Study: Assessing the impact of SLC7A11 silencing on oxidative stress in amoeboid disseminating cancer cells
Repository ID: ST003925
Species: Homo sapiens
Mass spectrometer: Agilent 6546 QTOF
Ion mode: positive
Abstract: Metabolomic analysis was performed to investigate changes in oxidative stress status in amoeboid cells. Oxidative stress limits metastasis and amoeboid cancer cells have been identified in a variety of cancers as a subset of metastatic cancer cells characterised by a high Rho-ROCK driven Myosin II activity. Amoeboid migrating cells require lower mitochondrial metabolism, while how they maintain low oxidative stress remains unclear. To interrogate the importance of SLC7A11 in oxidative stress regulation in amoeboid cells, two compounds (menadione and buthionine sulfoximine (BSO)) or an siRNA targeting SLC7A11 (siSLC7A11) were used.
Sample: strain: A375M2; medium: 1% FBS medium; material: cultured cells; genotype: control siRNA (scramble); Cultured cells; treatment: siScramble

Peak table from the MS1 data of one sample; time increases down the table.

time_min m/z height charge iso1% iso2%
16.47 244.262 5.1e3 - - -
16.49 898.319 4.6e3 - - -
16.49 648.224 4.6e3 - - -
16.51 409.144 9.1e3 - - -
16.51 335.099 5.4e3 - - -
16.51 569.381 5.1e3 - - -
16.51 214.927 4.9e3 - - -
16.52 301.253 1.1e4 1 29 -
16.52 272.293 6.4e3 - - -
16.54 539.390 5.7e3 - - -
16.54 229.140 5.2e3 - - -
16.56 539.396 5.6e3 - - -
16.56 628.197 5.3e3 - - -
16.61 453.164 5.3e3 - - -
16.61 419.238 4.9e3 - - -
16.62 482.393 1.4e4 1 36 -
16.62 300.288 1.4e4 1 23 -
16.62 437.192 6.7e3 - - -
16.64 342.372 2.1e4 1 36 -
16.64 504.375 1.1e4 1 30 -
16.64 489.301 9.9e3 1 29 -
16.64 327.118 7.7e3 1 22 -
16.64 128.018 4.3e3 - - -
16.66 118.085 6.5e3 - - -
16.67 214.927 4.3e3 - - -
16.69 323.304 6.4e3 - - -
16.71 769.298 1.2e4 1 43 -
16.71 278.254 5.8e3 - - -
16.71 429.076 5.1e3 - - -
16.72 270.278 1.5e4 - - -
16.72 372.119 1.5e4 1 33 -
16.72 447.124 9.0e3 - - -
16.72 114.091 7.3e3 - - -
16.72 226.251 7.0e3 - - -
16.72 898.318 6.6e3 1 45 -
16.72 268.273 5.4e3 - - -
16.74 293.206 4.3e3 - - -
16.76 299.182 1.1e4 - - -
16.76 348.324 6.8e3 - - -
16.77 524.368 1.4e4 - - -
16.77 628.198 1.0e4 - - -
16.77 590.453 6.5e3 1 47 -
16.77 335.217 5.6e3 1 32 -
16.81 429.237 8.5e3 1 32 -
16.81 267.278 5.8e3 - - -
16.81 245.077 5.2e3 - - -
16.81 121.977 5.0e3 - - -
16.82 316.319 1.8e4 1 26 -
16.82 282.277 1.6e4 1 23 -
16.82 383.181 1.0e4 - - -
16.82 369.345 7.2e3 - - -
16.82 300.288 6.1e3 - - -
16.82 619.196 5.6e3 1 40 -
16.82 286.272 4.6e3 - - -
16.82 350.985 4.6e3 - - -
16.82 464.382 4.5e3 - - -
16.82 319.186 4.4e3 - - -
16.84 445.181 7.5e3 1 33 -
16.86 209.116 1.8e4 1 16 -
16.86 346.310 8.8e3 1 34 -
16.86 349.134 8.1e3 - - -
16.86 786.595 5.0e3 - - -
16.86 531.109 5.0e3 - - -
16.86 423.134 4.4e3 - - -
16.87 232.111 1.1e4 1 25 -
16.87 228.267 1.1e4 - - -
16.87 293.069 6.5e3 - - -
16.87 383.325 5.0e3 - - -
16.87 525.092 4.6e3 - - -
16.91 339.665 1.2e4 3 32 -
16.91 252.267 8.7e3 - - -
16.91 339.877 5.3e3 - - -
16.91 127.122 5.1e3 - - -
16.91 126.091 4.7e3 - - -
16.92 515.280 2.2e4 1 27 -
16.92 290.283 1.5e4 - - -
16.92 342.371 1.4e4 1 31 13
16.92 256.262 1.2e4 1 19 -
16.92 339.805 7.0e3 1 37 31
16.92 339.751 6.4e3 2 49 -
16.92 339.983 6.2e3 - - -
16.92 339.785 6.0e3 3 49 -
16.92 339.960 5.9e3 - - -
16.92 340.013 5.6e3 - - -
16.92 339.828 5.4e3 - - -
16.92 339.870 5.3e3 3 53 -
16.92 339.919 5.3e3 3 60 -
16.92 291.286 5.1e3 - - -
16.92 525.372 5.0e3 - - -
16.92 339.896 4.9e3 - - -
16.92 339.859 4.7e3 3 101 -
16.92 621.417 4.7e3 - - -
16.94 308.293 2.0e4 1 30 -
16.94 713.639 1.5e4 1 41 36
16.94 226.262 1.0e4 - - -
16.94 546.350 9.7e3 - - -
16.94 224.236 9.2e3 - - -
16.94 310.309 8.7e3 - - -
16.94 339.735 8.1e3 2 53 -
16.94 339.715 6.0e3 2 69 -
16.94 340.029 5.5e3 - - -
16.94 339.988 5.5e3 - - -
16.94 339.760 5.4e3 - - -
16.94 339.770 4.9e3 - - -
16.94 311.311 4.9e3 - - -
16.94 340.040 4.9e3 - - -
16.96 339.576 1.8e4 2 26 -
16.96 339.644 1.7e4 1 23 -
16.96 339.622 1.4e4 2 29 -
16.96 339.599 1.3e4 2 45 -
16.96 339.687 1.3e4 2 22 -
16.96 361.316 1.2e4 - - -
16.96 339.743 7.7e3 3 60 -
16.96 268.298 6.1e3 - - -
16.96 339.941 5.6e3 - - -
16.96 271.292 5.6e3 - - -
16.97 340.174 4.9e3 - - -
16.99 621.410 4.7e3 - - -
16.99 434.845 4.5e3 - - -
17.01 369.186 7.4e3 - - -
17.02 374.325 7.1e3 1 37 -
17.02 587.300 6.8e3 - - -
17.04 466.398 1.9e4 1 34 -
17.04 277.176 8.8e3 1 18 -
17.04 343.330 6.6e3 - - -
17.04 403.197 5.0e3 - - -
17.04 298.309 4.6e3 - - -
17.06 449.147 1.8e4 1 24 -
17.06 371.325 1.6e4 1 21 -
17.06 365.312 1.4e4 1 30 -
17.06 490.359 9.8e3 - - -
17.06 316.319 7.7e3 - - -
17.06 393.307 7.6e3 1 34 -
17.07 372.308 6.0e3 1 31 -
17.07 418.877 4.5e3 - - -
17.07 511.249 4.4e3 - - -
17.09 338.261 5.1e3 - - -
17.11 515.353 7.0e3 1 39 -
17.12 513.265 1.2e4 - - -
17.12 443.331 5.1e3 - - -
17.14 380.253 6.7e3 - - -
17.16 258.278 2.2e4 1 27 -
17.16 456.196 8.1e3 - - -
17.16 416.351 6.2e3 1 36 -
17.16 355.366 5.5e3 - - -
17.17 529.203 5.2e3 - - -
17.17 121.977 4.9e3 - - -
17.19 319.056 2.1e4 1 14 20
17.19 311.305 8.2e3 - - -
17.19 898.318 6.8e3 1 27 -
17.19 355.243 4.9e3 - - -
17.19 179.105 4.5e3 - - -
17.19 1067.783 4.4e3 - - -
17.21 571.371 6.7e3 - - -
17.21 118.086 6.4e3 - - -
17.21 399.270 4.4e3 - - -
17.21 322.345 4.3e3 - - -
17.22 423.196 7.6e3 - - -
17.22 448.348 7.3e3 - - -
17.22 315.155 6.1e3 - - -
17.22 331.128 4.6e3 - - -
17.24 507.196 1.3e4 1 37 -
17.24 319.186 4.8e3 - - -
17.24 430.340 4.5e3 - - -
17.26 476.355 2.2e4 1 27 -
17.26 426.367 1.0e4 1 40 -
17.26 256.298 8.8e3 - - -
17.26 351.194 4.4e3 - - -
17.27 827.466 1.8e4 1 63 24
17.27 867.366 1.6e4 1 55 -
17.27 264.897 1.1e4 - - -
17.27 967.588 1.0e4 1 75 -
17.27 456.166 1.0e4 1 31 -
17.27 851.393 7.5e3 - - -
17.27 412.351 7.2e3 - - -
17.27 460.267 6.6e3 - - -
17.27 261.144 5.4e3 - - -
17.29 415.208 1.2e4 1 31 -
17.29 951.592 8.3e3 1 68 29
17.29 288.920 5.4e3 - - -
17.29 983.564 4.6e3 - - -
17.31 285.106 6.1e3 - - -
17.32 293.294 6.7e3 - - -
17.32 249.156 5.2e3 - - -
17.32 400.340 4.9e3 - - -
17.34 359.144 1.7e4 1 24 -
17.34 391.327 1.5e4 1 24 -
17.34 305.170 1.3e4 - - -
17.34 442.218 4.5e3 - - -
17.36 617.245 1.9e4 1 37 -
17.36 429.185 9.1e3 - - -
17.36 475.322 8.9e3 1 37 -
17.36 301.138 5.1e3 - - -
17.36 439.229 4.5e3 1 43 -
17.36 1068.790 4.5e3 - - -
17.36 375.119 4.4e3 - - -
17.39 329.134 1.6e4 1 27 -
17.39 327.176 9.5e3 - - -
17.39 467.189 4.5e3 - - -
17.41 287.084 1.4e4 - - -
17.41 944.687 4.9e3 - - -
17.42 409.341 8.6e3 - - -
17.42 251.124 7.2e3 - - -
17.42 410.372 5.0e3 - - -
17.44 113.059 8.3e3 - - -
17.44 256.298 8.0e3 1 29 -
17.46 393.150 1.4e4 - - -
17.46 433.340 1.3e4 1 45 -
17.46 329.227 8.4e3 - - -
17.46 331.167 6.7e3 - - -
17.46 334.309 6.2e3 - - -
17.46 353.341 5.9e3 - - -
17.46 295.188 5.2e3 - - -
17.47 269.137 1.9e4 1 23 -
17.47 476.356 1.8e4 1 36 -
17.47 135.080 1.5e4 1 13 -
17.47 107.085 1.4e4 - - -
17.47 181.121 1.1e4 - - -
17.47 163.075 1.0e4 - - -
17.47 209.116 1.0e4 - - -
17.47 339.153 9.5e3 - - -
17.47 355.280 5.2e3 - - -
17.47 167.105 4.8e3 - - -
17.47 195.101 4.7e3 - - -
17.49 469.144 5.6e3 - - -
17.49 515.408 4.5e3 - - -
17.51 468.306 1.2e4 1 24 -
17.51 359.144 7.8e3 - - -
17.51 415.301 6.0e3 - - -
17.51 371.275 4.7e3 - - -
17.52 305.282 1.2e4 1 29 -
17.52 490.288 1.1e4 1 33 -
17.52 335.217 8.5e3 1 38 -
17.52 104.106 7.5e3 - - -
17.54 417.142 2.0e4 1 21 -
17.54 529.354 1.2e4 1 40 15
17.56 425.155 8.4e3 1 32 -
17.56 547.341 5.0e3 1 33 -
17.56 809.585 4.7e3 1 43 -
17.56 337.319 4.4e3 - - -
17.57 963.499 1.2e4 1 54 -
17.57 493.244 1.1e4 2 49 -
17.57 1084.784 4.5e3 1 47 -
17.59 353.350 1.3e4 1 28 -
17.59 194.116 1.1e4 - - -
17.59 351.176 6.8e3 - - -
17.61 491.130 6.2e3 - - -
17.61 761.592 4.8e3 - - -
17.61 333.202 4.5e3 - - -
17.62 471.232 1.4e4 2 49 -
17.62 343.150 8.0e3 1 23 -
17.62 495.217 6.3e3 - - -
17.62 935.446 4.9e3 - - -
17.62 713.419 4.5e3 - - -
17.64 307.075 1.3e4 1 22 -
17.64 319.309 6.7e3 - - -
17.64 285.092 6.2e3 - - -
17.66 449.146 1.1e4 1 28 -
17.66 273.087 7.5e3 - - -
17.67 427.170 1.1e4 1 30 -
17.67 647.388 1.1e4 1 50 -
17.67 235.132 1.1e4 - - -
17.67 377.164 8.9e3 - - -
17.67 787.511 8.1e3 1 54 -
17.67 771.518 4.5e3 - - -
17.69 318.314 2.0e4 - - -
17.69 103.955 1.3e4 - - -
17.69 789.421 1.2e4 1 60 -
17.69 105.953 8.6e3 - - -
17.69 415.120 7.8e3 - - -
17.69 929.542 6.4e3 1 58 -
17.69 355.301 5.4e3 - - -
17.69 307.262 4.7e3 - - -
17.71 481.254 5.0e3 - - -
17.71 591.457 4.5e3 - - -
17.72 281.294 1.4e4 1 24 -
17.72 371.144 9.8e3 - - -
17.72 307.223 7.0e3 - - -
17.72 280.298 5.7e3 - - -
17.72 179.142 5.5e3 - - -
17.74 787.608 4.6e3 - - -
17.76 451.192 1.7e4 1 25 -
17.76 299.100 6.8e3 - - -
17.76 421.219 5.2e3 - - -
17.76 399.306 4.4e3 - - -
17.77 249.108 1.3e4 1 22 -
17.77 412.200 1.1e4 1 32 -
17.77 645.295 5.3e3 - - -
17.77 415.406 4.5e3 - - -
17.79 423.197 1.6e4 1 21 -
17.79 623.313 8.5e3 - - -
17.79 1083.781 6.3e3 1 66 -
17.79 555.181 4.6e3 - - -
17.79 556.398 4.6e3 - - -
17.81 539.207 2.0e4 1 32 -
17.81 342.371 1.6e4 1 21 -
17.81 700.509 1.4e4 1 51 17
17.81 288.251 8.3e3 1 27 -
17.82 315.155 1.5e4 1 28 -
17.82 331.129 5.6e3 - - -
17.84 682.353 9.7e3 1 47 -
17.84 417.279 7.2e3 1 31 -
17.86 407.165 2.2e4 1 24 -
17.87 285.202 1.2e4 1 20 -
17.87 373.254 1.0e4 - - -
17.89 329.228 1.1e4 1 23 -
17.89 363.139 5.7e3 - - -
17.89 570.384 4.4e3 - - -
17.92 590.453 1.1e4 - - -
17.92 583.269 8.3e3 - - -
17.94 1083.783 6.2e3 - - -
17.94 321.238 6.0e3 - - -
17.94 609.332 5.9e3 - - -
17.94 514.238 5.0e3 - - -
17.94 526.230 4.3e3 - - -
17.96 507.218 8.2e3 1 32 -
17.96 515.259 5.3e3 - - -
17.97 337.233 1.2e4 1 22 -
17.97 1068.792 5.8e3 - - -
17.99 430.387 6.8e3 1 45 -
17.99 493.164 6.8e3 - - -
17.99 930.673 4.5e3 - - -
18.01 457.152 9.8e3 1 40 -
18.01 435.356 5.0e3 - - -
18.01 671.254 4.3e3 - - -
18.02 493.244 1.7e4 2 54 -
18.02 369.259 5.5e3 - - -
18.04 528.269 1.2e4 1 26 -
18.04 353.340 8.4e3 - - -
18.04 249.181 8.4e3 1 22 -
18.04 300.288 5.8e3 - - -
18.06 550.252 1.1e4 1 49 -
18.06 425.285 9.4e3 - - -
18.06 572.232 4.7e3 - - -
18.07 381.259 1.9e4 1 22 -
18.07 471.231 1.3e4 2 63 -
18.07 935.448 9.3e3 1 49 34
18.07 436.340 7.8e3 - - -
18.07 385.341 6.6e3 - - -
18.07 279.097 5.1e3 - - -
18.09 597.248 4.8e3 - - -
18.11 520.249 1.5e4 1 33 -
18.11 448.252 8.7e3 - - -
18.11 367.128 5.9e3 - - -
18.12 451.170 1.7e4 1 26 18
18.12 526.290 1.0e4 1 36 -
18.12 548.272 1.0e4 1 40 -
18.12 516.303 8.7e3 1 31 -
18.12 469.180 8.3e3 1 31 -
18.12 268.298 8.1e3 - - -
18.12 494.322 7.1e3 1 28 -
18.12 413.239 6.7e3 - - -
18.12 413.212 6.4e3 - - -
18.12 556.396 4.6e3 - - -
18.14 286.879 7.2e3 - - -
18.14 787.608 5.4e3 - - -
18.14 319.056 5.3e3 - - -
18.16 312.361 1.3e4 1 21 -
18.16 303.155 1.1e4 - - -
18.17 337.160 1.3e4 1 21 -
18.17 383.122 6.7e3 - - -
18.17 475.363 4.8e3 - - -
18.17 357.144 4.4e3 - - -
18.19 773.398 9.1e3 1 58 -
18.19 365.113 8.4e3 1 39 -
18.19 755.385 6.5e3 - - -
18.19 381.086 5.2e3 - - -
18.22 422.260 5.3e3 - - -
18.22 592.297 4.4e3 - - -
18.24 303.061 4.7e3 - - -
18.26 337.103 2.1e4 1 16 -
18.26 502.290 2.1e4 1 45 12
18.26 523.212 1.0e4 1 36 -
18.26 546.254 1.0e4 - - -
18.26 119.085 9.1e3 - - -
18.26 241.176 7.9e3 - - -
18.26 361.272 7.9e3 - - -
18.26 340.355 6.9e3 - - -
18.26 149.058 6.1e3 - - -
18.26 869.511 4.8e3 - - -
18.26 427.388 4.8e3 - - -
18.26 453.369 4.8e3 1 37 -
18.27 167.069 2.1e4 - - -
18.27 400.340 1.3e4 - - -
18.27 483.196 7.0e3 - - -
18.27 355.084 5.9e3 - - -
18.29 339.176 1.9e4 1 23 -
18.29 839.283 1.4e4 1 48 19
18.29 459.132 6.0e3 - - -
18.29 1067.802 4.8e3 - - -
18.31 590.319 6.6e3 - - -
18.31 388.380 6.4e3 - - -
18.32 599.235 1.1e4 - - -
18.32 363.212 7.2e3 - - -
18.32 583.269 5.0e3 - - -
18.32 661.270 5.0e3 - - -
18.34 372.364 1.4e4 - - -
18.34 277.178 5.5e3 - - -
18.34 270.314 4.8e3 - - -
18.34 321.165 4.5e3 - - -
